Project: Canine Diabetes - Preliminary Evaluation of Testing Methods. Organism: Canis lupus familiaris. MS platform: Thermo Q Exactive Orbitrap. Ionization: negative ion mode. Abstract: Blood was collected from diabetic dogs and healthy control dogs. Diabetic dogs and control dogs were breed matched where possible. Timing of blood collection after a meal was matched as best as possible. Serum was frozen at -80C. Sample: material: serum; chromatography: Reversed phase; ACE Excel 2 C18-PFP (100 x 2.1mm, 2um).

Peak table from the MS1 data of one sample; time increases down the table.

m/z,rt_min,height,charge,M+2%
295.0134,8.74,1.7e5,1,-
389.0673,8.74,1.4e5,1,-
320.9517,8.75,8.9e4,-,-
336.9972,8.75,4.2e5,-,-
331.9836,8.75,9.7e4,-,-
170.8333,8.75,9.7e4,-,-
186.1132,8.75,8.8e4,-,-
487.0053,8.75,8.5e4,1,-
258.9810,8.76,5.1e5,1,38
79.9565,8.76,5.0e5,-,-
182.9885,8.76,3.4e5,-,-
346.9526,8.76,1.3e5,-,-
387.2023,8.76,9.4e4,-,-
164.8361,8.76,4.6e5,-,-
403.0523,8.76,4.5e5,1,9
330.1012,8.76,1.4e5,1,-
286.0003,8.77,1.9e5,1,-
398.9675,8.77,1.7e5,1,-
158.8466,8.77,1.1e5,-,-
228.9937,8.77,1.0e5,-,-
145.0870,8.77,4.8e5,1,-
185.0720,8.77,9.7e4,-,-
228.9809,8.77,8.3e4,-,-
274.0694,8.78,2.1e5,1,-
530.2789,8.78,5.9e5,1,9
279.0442,8.79,7.0e5,1,5
159.1026,8.80,2.7e5,1,-
257.9901,8.80,9.8e4,-,-
151.0395,8.81,2.2e5,1,-
242.9433,8.82,5.8e5,-,-
204.0665,8.83,8.7e4,1,-
256.9761,8.84,1.4e5,1,-
225.0769,8.86,9.6e4,1,-
200.1292,8.86,2.9e5,1,-
170.9443,8.87,8.7e4,-,-
299.0648,8.87,5.8e5,1,-
180.9732,8.87,4.5e5,-,-
207.0120,8.87,2.5e5,1,5
289.0360,8.87,1.3e5,1,30
217.0178,8.87,1.0e5,-,-
201.1133,8.87,9.5e4,1,-
195.0662,8.87,7.0e5,1,-
267.0541,8.87,1.4e5,1,32
361.0354,8.87,1.3e5,1,-
135.0452,8.88,2.2e5,-,-
325.0241,8.88,1.0e5,1,-
188.0353,8.88,8.6e4,-,-
203.0019,8.88,3.4e5,1,4
159.1026,8.88,1.4e5,1,-
261.1341,8.89,3.5e5,1,-
280.9930,8.89,2.3e5,1,100
197.9632,8.89,9.3e4,-,-
175.0974,8.90,4.3e5,1,-
236.0927,8.90,4.3e5,1,-
162.0196,8.91,1.0e5,1,-
104.9537,8.91,1.9e5,-,-
351.1560,8.92,1.9e5,1,-
189.0590,8.92,9.9e4,1,-
289.1655,8.93,1.2e5,1,-
361.2231,8.93,2.3e5,1,-
332.1172,8.93,9.0e4,1,-
159.0663,8.94,3.2e5,1,-
514.2842,8.94,3.2e5,1,8
115.0764,8.94,3.1e5,1,-
233.0430,8.94,2.1e5,1,-
211.0611,8.95,2.5e5,1,-
291.0907,8.96,4.5e5,1,-
119.9470,8.96,1.1e5,-,-
255.9243,8.96,1.1e5,-,-
129.9758,8.97,1.3e5,-,-
185.0818,8.97,8.9e4,1,-
530.2791,9.00,1.5e5,1,10
259.0280,9.00,1.7e5,1,-
543.2809,9.00,1.1e5,1,-
231.1236,9.00,1.0e5,1,-
361.2231,9.02,6.9e5,1,3
229.0174,9.02,1.1e5,1,-
173.0820,9.02,8.3e4,1,-
92.0250,9.03,1.7e5,-,-
203.1288,9.04,1.8e5,1,-
308.1171,9.06,8.5e4,1,-
234.0302,9.06,2.0e5,1,33
312.0465,9.06,1.3e5,1,-
306.0295,9.07,2.0e5,1,-
157.0870,9.07,1.1e5,1,-
345.1553,9.07,1.7e5,1,-
199.0975,9.07,1.2e5,1,-
224.0928,9.08,6.9e5,1,-
385.1504,9.09,2.8e5,1,-
453.1766,9.09,1.4e5,1,-
145.0870,9.09,4.6e5,-,-
102.9566,9.10,5.0e5,-,-
248.9615,9.11,3.5e5,1,27
186.1135,9.13,1.2e5,1,-
196.9914,9.13,9.9e4,1,6
253.0175,9.14,1.7e5,1,-
193.0352,9.15,1.0e5,-,-
234.0963,9.15,9.5e4,1,-
174.0560,9.15,9.5e4,-,-
249.0800,9.15,1.3e5,1,-
334.1329,9.15,1.2e5,-,-
299.0648,9.15,1.1e5,1,-
235.9691,9.16,2.4e5,-,-
88.9877,9.16,2.9e5,-,-
333.1554,9.17,3.8e5,1,3
219.1138,9.17,5.3e5,1,-
135.9710,9.17,1.6e5,-,-
203.1289,9.17,1.2e5,1,-
181.0540,9.18,2.4e5,1,5
331.0856,9.18,1.3e5,1,-
232.0226,9.18,1.0e5,-,-
541.2650,9.18,1.1e5,1,-
241.1081,9.18,1.0e5,1,-
362.0880,9.18,9.5e4,1,-
313.0808,9.19,2.8e5,1,-
319.1296,9.19,1.3e5,1,-
234.9740,9.20,1.6e5,-,-
200.1292,9.21,3.0e5,1,-
418.1383,9.21,2.1e5,1,-
369.9912,9.21,1.7e5,1,-
291.0906,9.22,2.8e5,1,-
297.9920,9.22,2.3e5,1,39
376.0082,9.22,1.3e5,-,-
386.1278,9.22,9.2e4,1,38
243.1236,9.22,2.3e5,1,-
96.9596,9.22,2.0e5,-,-
159.1026,9.22,1.0e5,-,-
503.0566,9.22,9.3e4,1,14
241.0184,9.23,3.7e5,-,-
271.0499,9.23,2.0e5,-,-
277.0668,9.23,1.0e5,1,-
530.2790,9.23,9.5e4,1,-
347.1245,9.23,1.0e5,1,-
467.0893,9.23,8.6e4,1,-
334.0244,9.24,2.5e5,1,-
262.0258,9.24,2.1e5,1,36
409.1401,9.24,1.2e5,1,-
340.0412,9.24,1.4e5,1,-
93.0075,9.25,1.1e5,-,-
186.1134,9.25,1.2e5,-,-
92.0066,9.26,2.3e5,-,-
273.1707,9.26,1.0e5,1,-
291.0544,9.27,1.6e5,1,-
370.1691,9.28,9.1e4,1,-
213.0745,9.28,1.1e5,1,-
92.0250,9.29,1.5e5,-,-
541.2652,9.29,1.5e5,1,-
92.0250,9.30,1.5e5,-,-
135.0447,9.30,9.8e4,-,-
660.3421,9.32,1.0e5,1,18
407.2077,9.32,1.3e5,1,-
126.9951,9.32,1.2e5,-,-
210.9452,9.32,1.0e5,-,-
177.0592,9.32,9.6e4,1,-
225.0768,9.33,1.0e5,1,-
259.1185,9.33,8.8e4,1,-
357.1012,9.33,4.1e5,1,-
274.9397,9.33,9.1e4,-,-
530.2789,9.34,4.1e5,1,7
248.9895,9.34,3.7e5,1,-
92.0066,9.35,2.3e5,-,-
347.0202,9.35,1.0e5,1,-
286.0729,9.35,4.0e5,1,-
79.9564,9.35,1.6e5,-,-
348.0431,9.35,1.1e5,-,-
197.0821,9.35,8.9e4,-,-
89.0425,9.36,1.4e5,-,-
276.0437,9.36,8.5e4,-,-
273.1704,9.37,1.1e5,-,-
243.1238,9.37,1.0e5,1,-
93.0075,9.37,9.7e4,-,-
391.1972,9.38,1.1e5,-,-
198.7100,9.38,1.4e5,-,-
297.0045,9.39,2.4e5,-,-
451.0140,9.39,1.8e5,1,-
199.2998,9.39,1.6e5,-,-
399.0213,9.39,1.2e5,-,-
198.7188,9.39,1.0e5,-,-
358.9755,9.39,8.5e4,-,-
217.0170,9.39,1.8e5,-,-
258.9624,9.39,1.6e5,-,-
278.9633,9.39,1.5e5,-,-
149.0600,9.39,9.1e4,-,-
256.9657,9.39,4.1e5,-,-
396.9518,9.39,1.6e5,-,-
263.1291,9.40,1.5e5,-,-
344.9371,9.40,1.1e5,-,-
82.9714,9.40,8.5e4,-,-
79.9564,9.40,3.9e5,-,-
164.8360,9.40,2.1e5,-,-
120.0530,9.40,2.0e5,-,-
162.8391,9.40,6.5e5,-,-
714.2988,9.40,1.0e5,1,-
334.9817,9.41,4.0e5,1,-
283.9848,9.41,1.3e5,-,-
318.9360,9.41,8.9e4,-,-
196.0076,9.41,5.3e5,-,-
179.0714,9.41,3.0e5,1,-
295.1552,9.41,1.2e5,-,-
582.2716,9.42,2.0e5,1,-
